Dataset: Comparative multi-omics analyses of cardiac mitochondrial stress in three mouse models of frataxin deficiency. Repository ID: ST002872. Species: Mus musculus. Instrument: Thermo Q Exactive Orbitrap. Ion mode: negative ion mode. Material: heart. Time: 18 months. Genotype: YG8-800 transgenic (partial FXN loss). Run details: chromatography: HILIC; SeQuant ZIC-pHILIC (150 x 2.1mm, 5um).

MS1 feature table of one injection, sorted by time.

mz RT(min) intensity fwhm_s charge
103.004 10.07 1.3e5 35 -
159.066 10.07 1.3e5 39 -
359.151 10.07 1.2e5 11 -
545.252 10.07 9.4e4 11 -
119.048 10.07 8.4e4 8 -
110.036 10.07 8.4e4 25 -
305.103 10.07 7.9e4 7 -
690.316 10.07 7.8e4 19 -
310.078 10.07 7.7e4 8 -
215.039 10.07 4.1e4 7 -
232.094 10.07 3.7e4 12 -
559.246 10.07 3.5e4 8 -
83.014 10.07 2.9e4 11 -
100.040 10.07 2.9e4 115 -
180.030 10.07 2.7e4 10 -
188.021 10.09 2.7e5 8 -
436.165 10.09 1.5e5 7 -
202.083 10.09 8.0e4 8 -
190.018 10.09 7.5e4 7 -
285.131 10.09 6.9e4 6 -
169.007 10.09 6.6e4 10 -
283.068 10.09 6.4e4 7 -
136.051 10.09 6.4e4 8 -
98.007 10.09 5.7e4 8 -
290.088 10.09 5.5e4 7 -
238.108 10.09 4.5e4 17 -
416.201 10.09 4.4e4 6 -
236.077 10.09 4.3e4 13 -
378.104 10.09 4.1e4 8 -
124.051 10.09 3.8e4 14 -
110.072 10.09 3.7e4 8 -
328.078 10.09 3.3e4 8 -
264.058 10.09 3.3e4 7 -
127.076 10.09 2.8e4 12 -
108.057 10.09 2.7e4 6 -
271.102 10.11 2.0e5 7 -
142.998 10.11 9.1e4 25 -
381.132 10.11 7.1e4 6 -
295.102 10.11 5.3e4 5 -
174.041 10.11 5.0e4 16 -
134.025 10.11 4.6e4 120 -
292.016 10.11 4.1e4 8 -
383.150 10.11 3.9e4 5 -
137.010 10.11 3.2e4 100 -
191.010 10.11 3.2e4 24 -
209.030 10.13 2.6e5 34 -
268.104 10.13 2.3e5 7 -
96.970 10.13 2.3e5 14 -
331.113 10.13 2.1e5 6 -
166.018 10.13 1.8e5 12 -
140.986 10.13 1.6e5 17 -
170.043 10.13 1.5e5 10 -
72.993 10.13 1.5e5 265 -
85.029 10.13 1.4e5 44 -
132.030 10.13 1.2e5 12 -
137.986 10.13 1.1e5 31 -
161.009 10.13 9.7e4 18 -
217.057 10.13 8.5e4 11 -
98.967 10.13 8.2e4 16 -
145.014 10.13 8.2e4 19 -
154.114 10.13 8.0e4 6 -
148.033 10.13 8.0e4 25 -
328.027 10.13 8.0e4 6 -
159.041 10.13 6.6e4 7 -
200.054 10.13 6.4e4 7 -
226.012 10.13 5.7e4 8 -
150.019 10.13 5.1e4 105 -
189.077 10.13 5.1e4 16 -
118.086 10.13 4.6e4 7 -
187.061 10.13 4.5e4 22 -
89.047 10.13 3.9e4 16 -
115.921 10.13 3.9e4 7 -
201.077 10.13 3.7e4 13 -
188.093 10.13 3.7e4 30 -
119.039 10.13 3.6e4 12 -
87.045 10.13 3.5e4 19 -
95.014 10.13 3.4e4 8 -
131.035 10.15 2.7e5 50 -
71.014 10.15 2.2e5 14 -
237.124 10.15 2.0e5 33 -
116.929 10.15 1.9e5 11 -
379.069 10.15 1.3e5 13 -
236.065 10.15 1.1e5 6 -
353.096 10.15 9.8e4 6 -
136.991 10.15 6.9e4 20 -
386.146 10.15 6.2e4 6 -
227.092 10.15 4.9e4 16 -
184.028 10.15 4.8e4 11 -
190.039 10.15 4.7e4 7 -
94.030 10.15 4.7e4 128 -
378.072 10.15 4.1e4 12 -
219.034 10.15 3.8e4 5 -
118.023 10.15 2.7e4 124 -
335.067 10.15 2.7e4 5 -
212.979 10.15 2.5e4 13 -
177.048 10.15 2.5e4 11 -
226.996 10.17 2.7e5 11 -
167.013 10.17 2.4e5 10 -
172.958 10.17 1.9e5 8 -
181.966 10.17 1.5e5 7 -
208.985 10.17 9.7e4 10 -
228.993 10.17 9.0e4 11 -
288.076 10.17 7.5e4 7 -
106.041 10.17 5.1e4 12 -
183.963 10.17 5.0e4 7 -
315.093 10.17 4.7e4 6 -
179.020 10.17 3.5e4 8 -
139.007 10.17 3.4e4 10 -
243.087 10.17 2.9e4 8 -
201.113 10.17 2.5e4 12 -
263.035 10.17 2.5e4 11 -
169.050 10.17 2.4e4 13 -
199.097 10.17 2.4e4 7 -
191.067 10.19 3.1e5 8 -
170.997 10.19 3.1e5 12 -
260.114 10.19 2.8e5 8 -
79.957 10.19 2.4e5 5 -
208.934 10.19 1.7e5 7 -
226.039 10.19 1.4e5 11 -
335.095 10.19 1.1e5 23 -
323.079 10.19 8.8e4 17 -
99.006 10.19 8.0e4 13 -
254.015 10.19 7.8e4 12 -
209.066 10.19 7.5e4 25 -
285.112 10.19 7.3e4 6 -
210.931 10.19 6.4e4 7 -
527.088 10.19 6.3e4 6 -
406.902 10.19 5.5e4 11 -
215.056 10.19 5.0e4 16 -
100.961 10.19 4.7e4 18 -
126.905 10.19 4.3e4 10 -
255.009 10.19 3.2e4 5 -
136.015 10.19 2.6e4 8 -
149.061 10.19 2.3e4 8 -
194.906 10.21 1.8e5 10 -
418.000 10.21 1.4e5 6 -
505.106 10.21 1.0e5 5 -
543.015 10.21 7.7e4 6 -
396.018 10.21 7.3e4 6 -
156.001 10.21 7.1e4 102 -
235.953 10.21 6.9e4 7 -
286.978 10.21 6.6e4 6 -
89.027 10.21 6.4e4 11 -
122.033 10.21 5.0e4 25 -
510.143 10.21 4.4e4 5 -
160.025 10.21 3.6e4 22 -
150.056 10.21 3.1e4 14 -
195.906 10.21 2.7e4 5 -
270.065 10.21 2.6e4 7 -
521.033 10.23 2.0e5 8 1
123.970 10.23 1.5e5 12 -
218.031 10.23 1.3e5 19 -
300.039 10.23 1.2e5 40 -
161.057 10.23 1.2e5 10 -
127.999 10.23 9.3e4 17 -
630.121 10.23 7.7e4 5 -
133.052 10.23 7.1e4 145 -
299.969 10.23 5.9e4 5 -
156.998 10.23 5.0e4 22 -
143.021 10.23 3.7e4 16 -
396.006 10.23 3.5e4 5 -
291.027 10.23 2.6e4 10 -
109.000 10.23 2.5e4 5 -
169.062 10.23 2.3e4 10 -
135.971 10.25 3.0e5 101 -
646.048 10.25 1.2e5 7 -
316.034 10.25 1.1e5 11 -
771.062 10.25 1.0e5 7 -
293.997 10.25 9.1e4 18 -
896.077 10.25 8.1e4 6 -
156.005 10.25 8.1e4 161 -
372.971 10.25 8.0e4 7 -
620.087 10.25 4.4e4 4 -
164.000 10.25 4.0e4 13 -
213.186 10.25 3.4e4 8 -
130.042 10.25 2.9e4 6 -
898.072 10.25 2.5e4 5 -
152.996 10.27 2.8e4 8 -
370.058 10.29 1.8e5 10 -
413.071 10.29 5.0e4 4 -
359.048 10.29 4.8e4 5 -
164.994 10.29 4.8e4 100 -
129.970 10.29 3.5e4 20 -
202.026 10.29 3.4e4 6 -
344.968 10.29 3.2e4 6 -
254.034 10.29 3.1e4 8 -
202.036 10.29 2.9e4 5 -
138.056 10.29 2.8e4 11 -
164.072 10.29 2.7e4 29 -
316.980 10.29 2.5e4 5 -
223.932 10.31 5.5e4 11 -
170.046 10.31 4.8e4 10 -
185.118 10.31 3.3e4 11 -
294.031 10.33 9.0e4 11 -
136.891 10.33 7.7e4 8 -
999.609 10.33 6.8e4 7 -
115.015 10.33 6.4e4 24 -
260.044 10.35 7.3e4 13 -
335.050 10.35 7.3e4 8 -
127.003 10.35 6.8e4 8 -
